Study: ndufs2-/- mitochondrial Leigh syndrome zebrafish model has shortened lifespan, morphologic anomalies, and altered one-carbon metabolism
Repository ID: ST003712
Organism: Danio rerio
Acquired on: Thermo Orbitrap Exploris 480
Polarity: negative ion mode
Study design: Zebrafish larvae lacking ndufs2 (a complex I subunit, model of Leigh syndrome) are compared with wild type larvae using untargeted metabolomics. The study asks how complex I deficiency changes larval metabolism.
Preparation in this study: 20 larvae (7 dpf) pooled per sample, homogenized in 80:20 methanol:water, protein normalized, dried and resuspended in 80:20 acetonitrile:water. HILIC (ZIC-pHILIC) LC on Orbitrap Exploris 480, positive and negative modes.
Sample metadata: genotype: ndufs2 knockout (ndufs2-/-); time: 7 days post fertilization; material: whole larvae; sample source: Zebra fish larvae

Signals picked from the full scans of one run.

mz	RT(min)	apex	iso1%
198.919	10.21	1.8e5	-
175.937	10.21	1.6e5	-
450.801	10.21	1.5e5	-
465.983	10.21	1.5e5	-
330.851	10.21	1.5e5	-
474.778	10.21	1.5e5	-
232.884	10.24	1.9e6	-
176.917	10.24	1.5e6	-
336.859	10.24	1.2e6	-
472.783	10.24	6.2e5	-
456.809	10.24	5.0e5	-
254.895	10.24	4.6e5	-
314.865	10.24	3.1e5	-
218.886	10.24	1.9e5	-
178.913	10.24	1.7e5	-
178.951	10.24	1.7e5	-
254.904	10.24	1.5e5	64
352.833	10.26	7.1e5	-
97.960	10.26	6.0e5	-
118.942	10.26	4.9e5	-
196.886	10.26	4.8e5	-
236.884	10.26	3.4e5	-
488.757	10.26	3.0e5	-
178.963	10.26	2.9e5	-
605.074	10.26	2.9e5	-
592.732	10.26	2.3e5	-
229.047	10.26	1.9e5	-
234.880	10.26	1.7e5	-
330.842	10.26	1.7e5	-
247.058	10.28	3.9e5	-
194.924	10.28	2.5e5	-
450.973	10.28	2.4e5	-
608.706	10.28	1.9e5	-
353.005	10.31	1.1e6	8
194.925	10.31	5.1e5	-
259.840	10.31	2.5e5	-
658.153	10.31	1.9e5	-
604.071	10.33	2.2e6	18
194.937	10.33	3.1e5	-
285.271	10.33	2.4e5	-
236.938	10.33	1.9e5	-
724.021	10.33	1.7e5	-
560.185	10.35	4.8e5	26
94.981	10.35	4.5e5	-
140.967	10.35	3.0e5	-
218.945	10.35	1.8e5	-
230.964	10.35	1.4e5	-
180.982	10.38	1.2e6	-
216.919	10.38	2.5e5	-
238.892	10.38	2.0e5	-
253.915	10.38	1.8e5	-
96.970	10.40	2.1e6	-
387.036	10.40	1.7e6	9
205.036	10.40	1.1e6	8
389.051	10.40	5.8e5	-
270.926	10.40	4.6e5	-
380.990	10.40	3.3e5	-
348.903	10.40	3.0e5	-
359.041	10.40	2.8e5	-
330.893	10.40	2.3e5	-
859.334	10.40	2.3e5	32
254.013	10.40	1.9e5	-
254.011	10.40	1.8e5	-
200.945	10.40	1.7e5	-
390.018	10.40	1.5e5	34
166.975	10.43	1.9e6	-
289.068	10.43	1.4e6	9
283.023	10.43	1.0e6	10
271.058	10.43	6.3e5	-
292.050	10.43	3.5e5	-
163.025	10.43	2.3e5	-
133.015	10.45	9.7e5	5
291.084	10.45	6.8e5	12
504.943	10.45	6.7e5	-
214.969	10.45	5.7e5	-
429.163	10.45	2.2e5	-
194.906	10.48	1.8e6	-
273.465	10.48	9.8e5	-
149.009	10.48	6.6e5	-
265.148	10.48	6.0e5	12
281.071	10.48	5.2e5	-
602.899	10.48	2.5e5	-
457.051	10.48	2.4e5	-
195.906	10.48	1.9e5	-
435.126	10.48	1.7e5	-
322.930	10.50	1.3e6	9
226.942	10.50	1.2e6	-
442.018	10.50	6.6e5	15
148.965	10.50	4.3e5	-
176.927	10.50	3.6e5	-
156.937	10.50	3.5e5	-
210.008	10.50	2.9e5	-
275.018	10.50	2.8e5	-
542.900	10.50	2.6e5	-
526.926	10.50	2.2e5	-
245.952	10.50	1.9e5	-
459.067	10.50	1.6e5	-
234.914	10.50	1.5e5	-
334.958	10.52	2.1e6	-
266.901	10.52	9.5e5	-
272.884	10.52	5.8e5	-
394.925	10.52	3.5e5	-
196.895	10.52	3.1e5	-
475.169	10.52	3.1e5	-
283.013	10.52	2.8e5	-
246.062	10.52	2.7e5	-
282.475	10.52	2.4e5	57
400.908	10.52	2.3e5	-
505.460	10.52	1.9e5	-
515.923	10.52	1.5e5	-
402.995	10.55	2.3e6	10
504.944	10.55	1.6e6	12
504.932	10.55	1.2e6	11
493.947	10.55	1.0e6	31
520.918	10.55	7.5e5	-
602.909	10.55	6.1e5	15
252.961	10.55	4.9e5	-
187.025	10.55	3.6e5	-
252.462	10.55	3.3e5	50
542.929	10.55	2.8e5	-
505.433	10.55	2.3e5	55
580.930	10.55	2.0e5	-
392.904	10.55	1.8e5	-
542.888	10.55	1.7e5	-
483.959	10.55	1.7e5	-
269.951	10.55	1.5e5	-
515.929	10.55	1.5e5	-
112.052	10.57	2.4e6	-
173.009	10.57	1.2e6	-
359.003	10.57	7.3e5	-
586.935	10.57	7.1e5	-
191.016	10.57	5.2e5	-
450.949	10.57	3.1e5	-
624.891	10.57	2.8e5	-
526.914	10.57	2.6e5	-
252.464	10.57	2.5e5	-
211.003	10.57	2.4e5	-
191.015	10.57	2.1e5	-
282.474	10.57	1.9e5	-
230.983	10.57	1.8e5	-
274.464	10.57	1.6e5	-
240.977	10.57	1.6e5	-
371.975	10.60	7.2e5	-
282.972	10.60	3.8e5	-
246.992	10.60	2.8e5	-
256.237	10.62	2.2e6	8
293.998	10.62	1.2e6	-
101.025	10.62	1.0e6	-
184.011	10.62	5.9e5	16
493.455	10.62	2.1e5	-
802.313	10.62	1.7e5	-
201.026	10.64	2.3e6	8
217.003	10.64	9.1e5	7
253.218	10.64	5.7e5	-
217.017	10.64	3.1e5	-
696.959	10.64	3.0e5	-
290.946	10.64	1.9e5	-
718.941	10.64	1.6e5	-
191.023	10.67	1.9e6	22
191.018	10.67	1.6e6	-
363.035	10.67	8.7e5	17
191.027	10.67	3.4e5	-
285.271	10.67	2.8e5	-
274.014	10.67	2.0e5	-
174.993	10.67	1.9e5	-
129.020	10.69	1.7e6	-
169.000	10.69	1.4e6	8
191.017	10.69	1.2e6	-
87.009	10.69	9.6e5	-
191.017	10.69	6.3e5	-
213.002	10.69	6.1e5	-
251.470	10.69	5.7e5	19
191.025	10.69	4.7e5	-
641.092	10.69	4.0e5	-
372.040	10.69	3.6e5	-
202.027	10.69	3.5e5	-
154.966	10.69	3.1e5	-
184.955	10.69	2.8e5	-
295.994	10.69	2.7e5	-
281.983	10.69	2.6e5	-
291.053	10.69	2.0e5	-
228.976	10.69	1.8e5	-
373.975	10.69	1.7e5	-
232.989	10.69	1.7e5	-
88.041	10.71	1.5e6	-
272.973	10.71	7.1e5	-
402.011	10.71	6.9e5	15
134.047	10.71	4.6e5	-
147.030	10.71	3.8e5	-
405.029	10.71	3.1e5	-
310.967	10.71	2.9e5	-
310.979	10.71	2.5e5	-
695.975	10.71	2.4e5	-
426.999	10.71	1.8e5	-
427.011	10.71	1.8e5	-
98.967	10.71	1.5e5	-
563.969	10.74	2.2e6	15
273.011	10.74	2.0e6	15
503.960	10.74	6.0e5	-
282.480	10.74	5.4e5	-
503.948	10.74	2.4e5	-
303.459	10.74	2.2e5	-
242.221	10.74	1.5e5	-
201.026	10.76	2.3e6	-
371.539	10.76	2.1e6	7
203.023	10.76	3.4e5	-
281.981	10.76	3.1e5	52
585.951	10.76	3.1e5	-
295.005	10.76	2.1e5	-
252.469	10.76	1.5e5	-
116.929	10.79	4.5e5	-
519.934	10.79	2.8e5	-
601.925	10.79	2.6e5	-
85.030	10.81	2.0e6	5
386.034	10.81	3.8e5	-
782.041	10.81	2.0e5	-
1071.178	10.81	1.5e5	-
535.085	10.83	1.3e6	36
766.067	10.83	4.0e5	27
262.057	10.83	4.0e5	-
536.083	10.83	1.8e5	-
189.041	10.86	4.0e5	-
174.013	10.88	7.7e5	-
172.958	10.88	6.6e5	-
201.136	10.88	2.7e5	-
285.272	10.88	2.3e5	-
244.047	10.90	1.9e5	-
376.945	10.90	1.5e5	-
205.036	10.93	9.1e5	12
217.036	10.93	4.4e5	-
360.971	10.93	3.8e5	-
178.973	10.93	2.2e5	-
272.884	10.98	8.5e5	-
157.015	10.98	7.2e5	-
329.031	10.98	2.7e5	-
221.025	11.00	7.2e5	-
232.925	11.00	1.7e5	-
422.088	11.00	1.6e5	-
96.970	11.02	1.5e6	-
172.958	11.02	1.1e6	-
101.025	11.02	9.7e5	-
208.935	11.02	5.1e5	-
273.884	11.02	2.0e5	-
160.893	11.02	1.9e5	-
210.932	11.02	1.6e5	-
85.005	11.05	4.0e5	-
369.000	11.05	1.7e5	-
159.894	11.05	1.7e5	-
240.871	11.07	7.7e5	-
238.871	11.07	4.7e5	-
237.872	11.07	4.6e5	-
234.873	11.07	4.4e5	-
209.010	11.07	3.0e5	-
236.871	11.07	3.0e5	-
239.872	11.07	2.9e5	-
162.894	11.07	2.8e5	-
242.873	11.07	2.7e5	-
169.015	11.07	2.5e5	-
156.895	11.07	1.7e5	-
543.965	11.10	7.4e5	-
301.484	11.12	2.1e6	-
251.024	11.12	2.0e6	6
257.240	11.12	2.1e5	-
88.041	11.14	1.5e6	-
118.051	11.14	1.0e6	-
565.936	11.14	5.6e5	18
663.914	11.14	3.6e5	-
581.922	11.14	2.8e5	-
647.939	11.14	2.8e5	-
143.035	11.14	2.3e5	-
463.988	11.14	2.2e5	-
161.046	11.17	6.2e5	-
272.472	11.17	5.0e5	-
187.025	11.17	4.3e5	-
271.975	11.17	2.6e5	-
292.976	11.17	2.4e5	-
551.948	11.17	2.1e5	-
285.272	11.17	2.0e5	-
533.471	11.17	1.8e5	51
581.910	11.17	1.8e5	-
345.058	11.17	1.6e5	-
581.952	11.17	1.5e5	-
201.026	11.19	1.8e6	-
442.018	11.19	1.6e6	10
543.967	11.19	1.3e6	11
532.969	11.19	8.6e5	11
559.941	11.19	6.9e5	11
625.957	11.19	5.5e5	-
641.931	11.19	5.0e5	18
302.483	11.19	3.5e5	-
271.974	11.19	2.9e5	-
371.975	11.19	2.8e5	-
154.999	11.19	2.2e5	-
559.932	11.19	2.0e5	-
117.020	11.22	1.4e6	-
372.972	11.22	1.3e6	9
522.982	11.22	3.7e5	-
565.948	11.22	3.1e5	-
301.985	11.22	2.9e5	47
562.939	11.22	1.6e5	-
210.008	11.22	1.5e5	-
554.951	11.22	1.5e5	-
156.991	11.24	8.2e5	-
291.084	11.24	2.6e5	-
161.010	11.24	2.2e5	-
174.993	11.24	1.9e5	-
261.073	11.24	1.5e5	-
230.530	11.26	3.5e5	18
462.068	11.29	4.4e5	13
256.237	11.31	1.9e6	-
272.884	11.31	1.6e6	-
343.995	11.31	1.9e5	-
114.020	11.31	1.4e5	-
155.002	11.33	1.3e6	-
277.003	11.33	4.8e5	-
88.041	11.36	1.3e6	-
101.025	11.36	1.0e6	-
117.020	11.36	9.8e5	-
497.067	11.36	2.3e5	-
122.025	11.36	1.6e5	-
112.052	11.38	2.2e6	-
130.088	11.38	2.0e6	-
402.996	11.38	2.9e5	-
616.984	11.41	3.3e5	18
231.993	11.41	2.5e5	-
248.024	11.43	9.3e5	11
601.010	11.43	6.9e5	22
204.034	11.43	4.4e5	-
289.011	11.43	3.9e5	-
622.993	11.43	2.8e5	18
390.116	11.43	1.8e5	-
432.972	11.45	3.8e5	-
638.967	11.45	2.9e5	-
237.008	11.48	1.3e6	10
294.030	11.48	3.3e5	-
191.023	11.48	2.2e5	-
360.971	11.48	2.2e5	-
338.989	11.50	1.5e6	-
147.030	11.50	3.7e5	-
235.954	11.55	2.1e5	-
376.101	11.55	1.6e5	-
208.935	11.57	6.6e5	-
210.932	11.57	2.5e5	-
166.055	11.57	2.1e5	-
286.913	11.57	1.7e5	-
284.269	11.60	1.7e6	-
179.015	11.60	1.3e6	-
131.083	11.62	2.8e5	-
213.086	11.62	1.5e5	-
362.085	11.67	2.7e5	-
192.912	11.69	6.0e5	-
172.958	11.72	1.7e6	-
158.994	11.74	2.8e5	-
96.970	11.76	1.1e6	-
221.025	11.76	9.5e5	-
134.895	11.76	7.1e5	-
154.948	11.81	3.6e5	-
173.958	11.84	1.9e5	-
155.002	11.86	1.2e6	-
101.025	11.86	9.0e5	8
156.991	11.86	8.0e5	6
350.861	11.86	7.3e5	-
232.925	11.86	3.2e5	-
194.903	11.86	1.7e5	-
284.269	11.88	1.7e6	-
179.015	11.91	1.5e6	-
134.895	11.93	1.9e6	-
250.999	11.93	2.4e5	-
192.912	11.96	1.3e6	-
273.884	11.98	1.1e6	-
196.904	11.98	7.4e5	-
274.881	11.98	3.6e5	14
270.889	11.98	2.7e5	-
135.895	11.98	2.5e5	-
351.861	11.98	1.9e5	-
196.906	11.98	1.5e5	-
117.929	12.00	8.9e5	-
156.991	12.00	8.8e5	-
136.892	12.00	7.0e5	-
118.927	12.00	2.0e5	-
250.948	12.00	1.7e5	-
216.854	12.00	1.5e5	-
179.015	12.03	1.6e6	-
221.025	12.03	1.2e6	-
209.010	12.03	9.6e5	10
201.026	12.03	8.7e5	-
114.934	12.03	3.9e5	-
256.237	12.05	1.7e6	-
88.041	12.05	1.1e6	-
196.905	12.05	7.0e5	5
194.904	12.05	1.9e5	-
196.903	12.08	8.8e5	-
323.147	12.08	2.1e5	-
292.959	12.08	1.9e5	-
122.025	12.08	1.5e5	-
141.017	12.10	1.9e6	8
256.237	12.10	1.9e6	-
221.025	12.10	1.2e6	-
328.926	12.10	4.2e5	19
112.938	12.10	3.6e5	-
